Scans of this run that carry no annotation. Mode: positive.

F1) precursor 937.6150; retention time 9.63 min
937.4874 <1>
937.5842 <100>
937.6796 <3>

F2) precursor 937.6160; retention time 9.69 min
937.4998 <1>
937.5851 <100>
937.6788 <3>

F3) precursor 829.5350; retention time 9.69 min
184.0735 <78>
221.0862 <24>
281.0544 <29>
355.0692 <100>
356.0671 <20>
425.2153 <12>
429.0871 <15>
503.1035 <19>
519.2943 <12>
550.2485 <12>
551.2739 <12>

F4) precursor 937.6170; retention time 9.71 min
936.5559 <1>
937.4978 <1>
937.5841 <100>
937.6755 <3>

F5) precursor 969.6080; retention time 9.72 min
968.5605 <2>
969.4553 <1>
969.5761 <100>
969.6748 <3>

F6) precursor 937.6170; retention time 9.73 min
936.5504 <1>
937.4985 <1>
937.5851 <100>
937.6749 <3>

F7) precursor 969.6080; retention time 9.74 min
968.5614 <1>
969.4850 <1>
969.5751 <100>
969.6667 <3>

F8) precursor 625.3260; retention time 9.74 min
89.0600 <14>
133.0872 <15>
177.1180 <22>
291.1971 <26>
313.2742 <22>
351.2425 <17>
385.1768 <12>
455.3748 <100>
456.3806 <13>
457.3773 <12>
552.2694 <34>
565.2825 <55>
566.2816 <12>
593.2476 <26>
607.4373 <18>
609.4666 <12>
611.4658 <33>

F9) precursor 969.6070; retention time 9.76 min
968.5627 <1>
969.4766 <1>
969.5739 <100>
969.6670 <3>

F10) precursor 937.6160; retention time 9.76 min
936.5509 <1>
937.5850 <100>
937.6781 <2>
937.7295 <1>

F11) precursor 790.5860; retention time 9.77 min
184.0742 <100>
185.0782 <6>
661.4666 <2>
754.5380 <2>
756.5535 <20>
757.5571 <9>
758.5618 <3>
772.5487 <18>
773.5511 <9>
774.5565 <3>
776.5189 <2>

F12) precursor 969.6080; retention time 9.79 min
968.5621 <2>
969.4556 <1>
969.5746 <100>
969.6703 <3>

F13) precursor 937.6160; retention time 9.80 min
936.5392 <1>
936.5759 <1>
937.4659 <1>
937.5844 <100>
937.6763 <2>

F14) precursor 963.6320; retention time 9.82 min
963.4863 <1>
963.6010 <100>
963.6942 <3>

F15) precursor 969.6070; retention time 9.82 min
533.2571 <5>
534.2554 <4>
593.2762 <100>
594.2795 <39>
595.2599 <4>
595.2894 <5>
631.2274 <4>
802.5416 <3>
885.5151 <5>
967.5441 <5>
967.5989 <4>

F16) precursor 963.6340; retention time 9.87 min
963.4382 <1>
963.4961 <1>
963.6003 <100>
963.6921 <3>

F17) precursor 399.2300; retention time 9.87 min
57.0705 <15>
100.0756 <14>
101.0977 <20>
129.0177 <29>
139.0033 <13>
143.0127 <22>
156.1381 <88>
157.0156 <22>
185.0767 <44>
185.0871 <21>
199.0734 <100>
243.0748 <21>
283.2611 <73>
296.2931 <95>
297.2995 <26>
299.1586 <31>
311.2946 <66>
312.3006 <15>
357.1440 <49>
358.1458 <24>
359.2225 <21>
382.4008 <21>

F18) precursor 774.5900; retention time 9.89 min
184.0740 <83>
185.0767 <5>
756.5525 <100>
757.5559 <50>
758.5590 <14>
759.5601 <2>

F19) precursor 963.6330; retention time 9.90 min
796.5311 <100>

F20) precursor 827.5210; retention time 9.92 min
184.0740 <100>
549.2552 <95>

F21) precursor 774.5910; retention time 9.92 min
184.0740 <83>
185.0774 <6>
756.5526 <100>
757.5565 <50>
758.5581 <14>
759.5612 <3>

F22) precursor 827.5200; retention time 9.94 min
184.0713 <100>
549.2606 <41>
662.3992 <47>
811.4899 <48>

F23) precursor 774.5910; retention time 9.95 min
184.0742 <85>
185.0767 <5>
756.5530 <100>
757.5569 <48>
758.5601 <14>
759.5657 <2>

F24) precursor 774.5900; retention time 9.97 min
184.0739 <83>
185.0772 <4>
756.5528 <100>
757.5558 <48>
758.5594 <13>
759.5615 <3>

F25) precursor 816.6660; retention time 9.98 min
184.0737 <85>
185.0760 <6>
221.0841 <2>
280.2650 <4>
355.0667 <5>
356.0714 <5>
357.0688 <3>
618.5811 <8>
619.5870 <4>
636.5905 <60>
637.5949 <28>
638.5981 <8>
654.6016 <100>
655.6066 <43>
656.6086 <11>
759.4470 <3>
782.5680 <13>
783.5714 <8>
784.5793 <2>
798.5641 <20>
799.5670 <12>

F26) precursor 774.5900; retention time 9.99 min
184.0740 <87>
185.0762 <4>
756.5536 <100>
757.5568 <52>
758.5591 <13>
759.5574 <2>

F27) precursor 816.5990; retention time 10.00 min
184.0739 <91>
185.0753 <5>
280.2646 <4>
281.0505 <2>
298.2722 <3>
355.0692 <6>
356.0694 <4>
357.0660 <4>
618.5797 <8>
619.5837 <4>
636.5911 <61>
637.5931 <30>
638.5989 <7>
654.6014 <100>
655.6049 <44>
656.6077 <9>
687.4778 <2>
759.4500 <4>
782.5664 <13>
783.5717 <7>
784.5704 <2>
798.5611 <26>
799.5630 <10>
799.6100 <3>
800.5664 <4>

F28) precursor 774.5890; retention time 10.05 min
184.0744 <84>
185.0768 <5>
259.2047 <2>
335.2586 <4>
611.4662 <14>
612.4695 <10>
613.4729 <3>
756.5535 <100>
757.5579 <47>
758.5594 <13>
759.5667 <2>

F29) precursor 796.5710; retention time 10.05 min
86.0976 <6>
184.0743 <100>
185.0785 <4>
503.3156 <3>
519.3056 <4>
613.4802 <18>
614.4847 <7>
737.4721 <85>
738.4748 <32>
739.4784 <10>
778.5349 <22>
779.5426 <10>
780.5513 <17>
781.5558 <8>
782.5682 <61>

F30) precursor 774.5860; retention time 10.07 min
184.0743 <86>
185.0767 <6>
259.2063 <4>
333.2434 <3>
335.2581 <8>
336.2607 <3>
611.4673 <25>
612.4715 <17>
613.4742 <5>
755.5103 <3>
756.5534 <100>
757.5565 <48>
758.5602 <13>
759.5603 <2>

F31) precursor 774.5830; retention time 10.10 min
184.0740 <86>
185.0768 <5>
259.2063 <6>
333.2422 <5>
334.2467 <2>
335.2583 <10>
336.2608 <4>
593.4552 <3>
611.4664 <35>
612.4698 <26>
613.4705 <6>
737.4980 <2>
755.5082 <4>
756.5527 <100>
757.5559 <49>
758.5598 <13>
759.5588 <2>

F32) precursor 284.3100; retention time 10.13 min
88.0759 <100>
102.0923 <100>

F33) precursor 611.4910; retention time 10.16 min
95.0872 <8>
109.1020 <8>
121.1020 <10>
135.1175 <7>
145.1006 <10>
147.1188 <11>
149.1334 <9>
159.1170 <13>
161.1333 <15>
173.1322 <14>
175.1483 <9>
241.1913 <28>
241.2036 <11>
257.1898 <12>
259.2057 <79>
260.2114 <14>
261.2205 <23>
315.2351 <7>
333.2430 <58>
334.2442 <19>
335.2585 <100>
336.2639 <30>
337.2725 <11>
355.0660 <12>
356.0723 <15>
357.0666 <11>
503.3726 <10>
519.4215 <26>
520.4220 <14>
531.3922 <10>
537.4357 <16>
539.2452 <21>
541.3863 <13>
593.4562 <81>
594.4610 <38>
595.4662 <12>

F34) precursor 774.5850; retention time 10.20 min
184.0741 <88>
185.0773 <6>
756.5524 <100>
757.5557 <49>
758.5591 <13>
759.5549 <2>

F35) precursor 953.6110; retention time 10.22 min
952.5659 <1>
953.4804 <1>
953.5798 <100>
953.6761 <4>

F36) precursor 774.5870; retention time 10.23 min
184.0741 <93>
185.0769 <5>
756.5529 <100>
757.5559 <48>
758.5584 <12>
759.5605 <2>

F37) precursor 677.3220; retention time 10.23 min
476.2567 <2>
531.2383 <11>
532.2421 <4>
559.2339 <5>
591.2601 <100>
592.2623 <41>
593.2656 <9>
659.2858 <39>
660.2886 <18>
661.2911 <4>

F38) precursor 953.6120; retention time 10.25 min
952.5628 <1>
953.4727 <1>
953.5800 <100>
953.6800 <3>

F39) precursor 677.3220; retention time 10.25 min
531.2389 <10>
532.2418 <3>
559.2350 <5>
591.2609 <100>
592.2632 <40>
593.2660 <9>
659.2866 <40>
660.2905 <17>
661.2940 <4>

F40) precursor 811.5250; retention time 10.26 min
184.0737 <100>
519.2930 <44>
535.2715 <31>

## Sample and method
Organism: Camellia sinensis
Material: green tea
Data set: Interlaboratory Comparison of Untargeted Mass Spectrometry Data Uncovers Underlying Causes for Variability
